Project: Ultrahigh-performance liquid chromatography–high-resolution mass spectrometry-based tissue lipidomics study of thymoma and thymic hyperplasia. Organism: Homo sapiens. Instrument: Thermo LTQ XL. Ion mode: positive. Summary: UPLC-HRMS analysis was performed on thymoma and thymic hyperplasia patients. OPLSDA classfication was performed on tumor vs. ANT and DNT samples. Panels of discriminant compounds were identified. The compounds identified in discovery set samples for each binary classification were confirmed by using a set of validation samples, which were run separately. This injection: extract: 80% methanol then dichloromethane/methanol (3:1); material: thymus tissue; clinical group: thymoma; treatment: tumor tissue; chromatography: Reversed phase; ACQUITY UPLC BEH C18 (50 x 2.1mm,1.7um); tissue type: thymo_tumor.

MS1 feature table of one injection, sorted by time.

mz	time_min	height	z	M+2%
198.131	14.31	1.8e4	-	-
706.597	14.31	1.7e4	1	-
592.601	14.31	1.3e4	-	-
818.589	14.33	3.8e4	1	-
844.605	14.33	1.6e4	-	-
508.544	14.35	2.8e4	1	-
896.712	14.35	1.5e4	-	-
695.557	14.36	3.3e4	1	-
711.532	14.36	2.1e4	1	-
858.634	14.36	1.6e4	1	-
718.634	14.38	4.0e4	1	14
812.542	14.38	2.4e4	1	-
912.706	14.38	2.2e4	-	-
223.149	14.41	1.3e4	-	-
876.684	14.42	8.3e4	1	-
894.694	14.42	7.0e4	1	9
830.662	14.42	2.9e4	1	-
666.639	14.42	2.8e4	1	-
827.700	14.44	1.1e5	1	11
816.575	14.44	1.8e4	-	-
872.636	14.44	1.2e4	1	-
674.608	14.46	3.0e4	1	-
809.623	14.46	1.9e4	-	-
599.579	14.46	1.5e4	-	-
856.677	14.47	1.3e4	1	-
752.639	14.47	1.3e4	-	-
851.669	14.47	1.2e4	-	-
648.592	14.49	3.4e4	1	-
608.596	14.49	1.5e4	1	-
846.621	14.50	8.2e4	1	-
598.576	14.50	3.5e4	-	-
792.670	14.50	2.1e4	1	-
766.655	14.52	2.4e4	-	-
803.672	14.53	6.7e4	1	-
716.618	14.55	2.7e4	1	-
200.009	14.55	1.1e4	-	-
634.614	14.57	1.0e5	1	6
663.453	14.57	1.7e4	-	-
614.572	14.58	7.7e4	1	-
828.684	14.58	6.7e4	-	-
619.526	14.58	3.0e4	1	-
776.652	14.58	2.8e4	1	-
645.542	14.61	7.5e4	1	-
904.714	14.61	5.3e4	1	20
1022.813	14.61	1.6e4	1	24
668.618	14.63	5.3e4	1	-
661.516	14.63	4.4e4	1	-
829.687	14.63	3.4e4	1	24
198.133	14.63	2.0e4	-	-
1098.844	14.63	2.0e4	1	-
668.581	14.63	1.4e4	1	-
1046.814	14.63	1.2e4	-	-
1096.830	14.63	1.1e4	1	-
666.603	14.64	1.2e5	1	-
407.332	14.64	6.2e4	-	-
758.606	14.64	5.7e4	1	-
784.620	14.64	2.1e4	1	-
764.639	14.64	1.4e4	-	-
788.543	14.64	1.3e4	-	-
1092.854	14.64	1.3e4	1	-
826.631	14.64	1.3e4	1	-
808.622	14.66	1.2e5	1	9
767.658	14.66	1.1e4	-	-
694.634	14.66	1.1e4	1	-
580.602	14.68	3.6e4	1	-
677.691	14.68	2.2e4	1	-
681.483	14.69	4.7e4	-	-
798.680	14.69	2.9e4	1	-
384.337	14.69	2.7e4	-	-
384.371	14.69	1.3e4	-	-
429.392	14.69	1.1e4	-	-
709.514	14.71	2.2e4	-	-
692.618	14.71	2.1e4	1	-
651.675	14.71	1.2e4	1	-
815.688	14.74	2.1e4	-	-
198.134	14.77	2.1e4	-	-
810.636	14.77	1.6e4	1	-
338.330	14.77	1.4e4	-	-
682.486	14.77	1.2e4	-	-
920.710	14.79	1.0e5	1	18
686.583	14.79	4.4e4	1	-
1053.951	14.79	4.1e4	1	22
1031.968	14.80	7.7e4	1	22
818.662	14.80	1.7e4	1	-
200.003	14.80	1.6e4	-	-
718.590	14.80	1.3e4	-	-
841.715	14.82	9.9e4	1	11
708.511	14.82	5.3e4	-	-
772.272	14.82	2.0e4	1	45
200.005	14.82	1.3e4	-	-
780.633	14.82	1.3e4	1	-
880.715	14.83	5.6e4	1	-
974.748	14.83	1.5e4	1	-
815.726	14.83	1.2e4	-	-
675.611	14.83	1.1e4	-	-
894.693	14.85	6.2e4	1	-
667.670	14.85	1.1e4	-	-
828.693	14.86	2.4e4	1	-
860.652	14.86	1.2e4	-	-
682.597	14.88	6.1e4	1	-
